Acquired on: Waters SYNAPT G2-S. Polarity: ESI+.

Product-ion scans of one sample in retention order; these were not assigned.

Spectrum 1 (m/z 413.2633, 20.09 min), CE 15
301.1418	100
283.8149	84
328.8012	82
267.8045	77
264.7966	72
413.2677	70
355.8096	65
310.8053	64
204.8335	61
336.7925	61
259.7602	61
222.8906	54
156.8959	53
331.8088	51
265.8043	50
349.2633	49
395.7869	49
278.7982	46

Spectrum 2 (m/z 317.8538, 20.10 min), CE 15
255.8140	100
232.8348	98
172.8662	96
267.9367	87
186.8632	85
144.8654	81
216.8340	74
264.8764	72
156.8876	66
236.8606	60
176.8691	57
171.8673	53
258.8487	53
278.8559	49
191.8440	47
185.8910	45
257.8439	43
102.8558	43

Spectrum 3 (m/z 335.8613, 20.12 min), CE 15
280.0879	100
319.7771	82
220.8279	67
208.8299	65
224.9177	63
310.9062	61
180.8952	58
234.8398	58
175.8832	54
300.8386	54
190.1165	51
235.8719	49
209.1326	47
253.8366	47
198.9218	46
202.8942	44
262.9791	44
206.9008	42

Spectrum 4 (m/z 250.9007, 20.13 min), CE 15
243.9495	100
183.8770	58
151.9013	56
147.0648	53
149.9106	44
101.9357	43
185.8794	41
189.9296	37
140.9611	28
180.9767	22
150.9144	17
136.0605	16

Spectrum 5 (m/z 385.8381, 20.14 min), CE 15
166.8334	100
265.8079	93
298.7950	86
321.8227	82
265.7900	80
299.8423	79
257.8571	75
355.1331	75
170.9102	70
264.8005	68
315.2839	67
329.1183	65
245.8075	58
234.8686	56
255.8519	51
253.9012	49
254.8684	49
343.8176	49

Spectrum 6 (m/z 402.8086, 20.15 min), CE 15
384.8011	100
377.1694	88
320.7534	75
343.8349	75
163.9967	68
178.9128	63
268.8416	61
288.7624	59
333.8293	58
282.7618	54
164.9290	53
273.8190	53
188.0163	51
264.8003	47
326.8090	47
137.1066	42
347.7781	41
281.8053	39

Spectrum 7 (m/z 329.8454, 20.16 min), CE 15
249.8300	100
270.8503	68
287.8489	60
274.2980	59
273.9550	57
273.0645	41
175.8317	38
240.8754	38
288.8486	38
293.8323	38
232.8148	37
226.8934	35
251.8431	35
233.8593	33
218.8738	32
251.8334	31
234.8302	30
203.9334	30

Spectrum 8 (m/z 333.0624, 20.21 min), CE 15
273.8650	100
174.0387	55
176.8071	52
188.8391	45
195.2371	42
270.8408	39
176.9938	38
204.8287	35
213.9482	34
186.1264	32
127.8899	31
261.0515	31
204.8531	30
250.8347	28
268.8747	28
170.8813	26
179.0859	26
255.8514	26

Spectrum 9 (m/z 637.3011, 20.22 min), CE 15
260.7696	100
305.8439	57
469.8251	53
328.8382	52
282.8187	51
583.6702	51
290.2118	44
602.6769	44
524.7200	38
136.0595	37
366.9030	37
372.8095	34
507.0938	34
582.6751	34
206.0419	33
480.7072	33
523.7553	33
477.6887	32

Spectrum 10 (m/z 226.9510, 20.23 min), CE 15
180.9039	100

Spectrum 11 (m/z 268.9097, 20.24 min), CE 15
116.9415	100
210.8855	97
205.8599	92
192.8681	91
182.8727	79
210.8779	63
191.8613	53
211.9346	53
133.0528	53
164.9266	51
235.8524	49
160.9175	45
209.8696	45
211.8658	43
189.8751	42
252.9377	42
168.9235	40
169.8775	40

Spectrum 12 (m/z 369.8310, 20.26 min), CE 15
153.8721	100
294.8088	90
291.8363	85
249.1949	80
351.8332	80
290.8383	74
209.8734	74
272.7906	69
128.0623	67
142.8913	67
336.8866	59
177.0620	57
256.8465	56
237.8423	54
140.9153	51
164.9319	46
214.8571	46
267.8423	46

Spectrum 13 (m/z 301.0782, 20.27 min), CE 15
284.9733	100
202.8876	98
157.0335	92
209.8747	85
275.9701	83
180.8686	75
294.7533	75
128.8719	71
132.9090	69
135.1197	69
214.8891	58
227.8858	58
210.8744	54
176.8729	52
242.1430	52
234.9236	50
114.9061	45
195.8696	44

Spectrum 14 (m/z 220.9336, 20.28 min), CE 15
133.9147	100
129.3877	83

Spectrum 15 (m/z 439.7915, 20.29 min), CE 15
290.2365	100
292.8295	96
404.7585	77
383.7487	73
344.7655	66
262.8669	59
317.8088	59
384.7239	59
355.0643	57
373.8050	55
184.9565	54
372.8187	52
317.8244	50
237.0018	50
281.8046	48
281.8308	46
395.8676	46
205.9953	45

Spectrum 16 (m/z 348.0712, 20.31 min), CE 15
204.8365	100
136.0629	52
222.8484	43
249.8363	43
240.8602	41
119.0369	40
137.0647	34
332.8230	33
293.8198	33
203.9335	29
287.8432	26
193.9717	24
175.0183	22
302.8468	21
237.8720	20
182.0551	20
164.9285	17
319.8632	17

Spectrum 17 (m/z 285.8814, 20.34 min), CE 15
209.8741	100
227.8836	48
209.8784	38
210.8820	34
256.2460	23
211.8702	22
250.8070	17
182.8881	16
245.8957	15
250.9004	14
192.8750	13
211.8454	13
144.9364	12
268.9143	11
136.9032	10
156.0760	10
152.8773	10
148.9153	9

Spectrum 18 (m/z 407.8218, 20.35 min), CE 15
281.8011	100
226.9067	89
279.7908	81
326.8072	73
279.8270	66
276.8163	65
156.0670	63
327.8192	63
292.8220	60
346.7742	56
260.7911	52
262.8406	52
310.7897	52
156.9278	50
157.0951	50
190.0710	50
254.8004	48
307.0229	48

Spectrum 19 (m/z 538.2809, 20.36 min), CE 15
338.8047	100
434.7081	76
350.8004	73
492.7875	53
328.2702	46
398.7381	40
502.2586	40
440.6975	39
247.0040	38
258.9189	38
394.8290	38
400.7922	37
301.6708	35
407.8012	35
445.7865	34
448.7490	34
279.8460	33
496.0957	33

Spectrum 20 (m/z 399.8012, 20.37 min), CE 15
203.0307	100
300.7711	92
272.8555	83
331.8765	79
208.8654	68
263.0293	68
189.1065	65
154.9764	63
293.8063	63
232.8383	60
228.8499	59
316.7602	57
325.7874	57
193.8462	54
162.9375	49
215.9173	49
242.8719	48
247.8118	48

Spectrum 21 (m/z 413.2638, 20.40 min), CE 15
264.7973	100
222.8485	98
281.8051	89
183.0170	76
246.8149	72
140.0681	68
278.7791	68
283.8132	68
310.1557	68
344.9088	63
204.8349	62
355.8023	56
288.7671	54
352.8015	54
260.7661	49
145.0646	46
219.8934	44
250.8257	44

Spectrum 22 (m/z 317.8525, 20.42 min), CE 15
203.8895	100
227.8744	94
246.8884	73
252.8470	71
245.7944	70
210.7809	54
230.8612	50
193.9657	46
215.2224	46
172.8568	43
279.8492	40
149.9073	37
248.2441	37
171.8914	34
229.8694	34
270.8277	34
220.8960	34
213.8442	33

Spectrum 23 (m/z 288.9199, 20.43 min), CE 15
212.8703	100
211.8740	98
252.8875	93
172.8638	75
229.8704	71
200.8978	64
212.8595	63
256.8551	62
173.8715	55
229.8790	51
137.8694	49
156.8918	49
210.8724	49
168.2179	47
247.1135	47
205.8897	45
198.8907	42
202.8921	42

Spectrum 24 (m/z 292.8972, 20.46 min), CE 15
248.8818	100
217.0435	80
209.8694	57
209.8754	42
191.8937	38
240.8902	38
261.1462	34
187.8742	33
217.8574	33
192.1921	32
248.7694	31
261.8569	31
210.8847	29
234.8276	29
185.8761	27
254.8659	27
227.8835	25
206.8473	24

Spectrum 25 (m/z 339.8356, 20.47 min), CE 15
208.8505	100
136.9455	64
155.1520	59
266.7861	53
326.9620	48
248.8241	48
240.2926	47
130.0474	45
194.8692	44
241.8305	44
190.8382	42
266.8381	42
214.8315	42
150.9142	39
299.1803	38
209.8598	36
289.8470	36
233.8292	35

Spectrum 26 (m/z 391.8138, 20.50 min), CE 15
349.0263	100
124.9918	69
237.9686	47
337.0126	40
209.1571	39
285.0688	35
156.8897	33
266.0870	32
298.8360	31
279.8632	29
377.0890	29
173.0598	28
296.7997	28
243.8076	28
312.1216	28
352.0011	28
110.9718	27
187.8688	27

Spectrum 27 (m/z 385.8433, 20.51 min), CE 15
266.8328	100
299.8665	100
270.7908	94
292.0545	92
227.2674	79
311.0342	79
274.8939	75
290.8777	73
323.8264	73
274.8535	73
301.8058	71
331.1288	67
339.8283	66
327.1717	65
164.9009	63
307.8970	63
331.8091	60
367.8399	59

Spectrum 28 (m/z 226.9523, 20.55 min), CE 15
149.9036	100
171.8715	96
150.6539	59

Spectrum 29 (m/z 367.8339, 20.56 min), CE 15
255.8285	100
258.8961	88
327.9692	88
309.7936	78
302.9012	75
294.3423	70
224.9127	68
204.9156	58
268.8416	57
277.8455	49
306.8546	49
156.8910	48
247.8421	45
284.8735	45
294.8290	45
174.9956	43
236.8638	43
286.7918	43

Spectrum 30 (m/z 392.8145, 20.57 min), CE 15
260.7900	100
211.9199	62
216.9130	60
202.8975	59
213.8295	59
237.8301	48
305.2975	45
228.8268	44
128.8954	42
131.9087	41
206.8222	40
257.8825	40
239.8821	38
257.8053	38
212.8913	37
234.9077	36
333.8407	33
356.6996	33
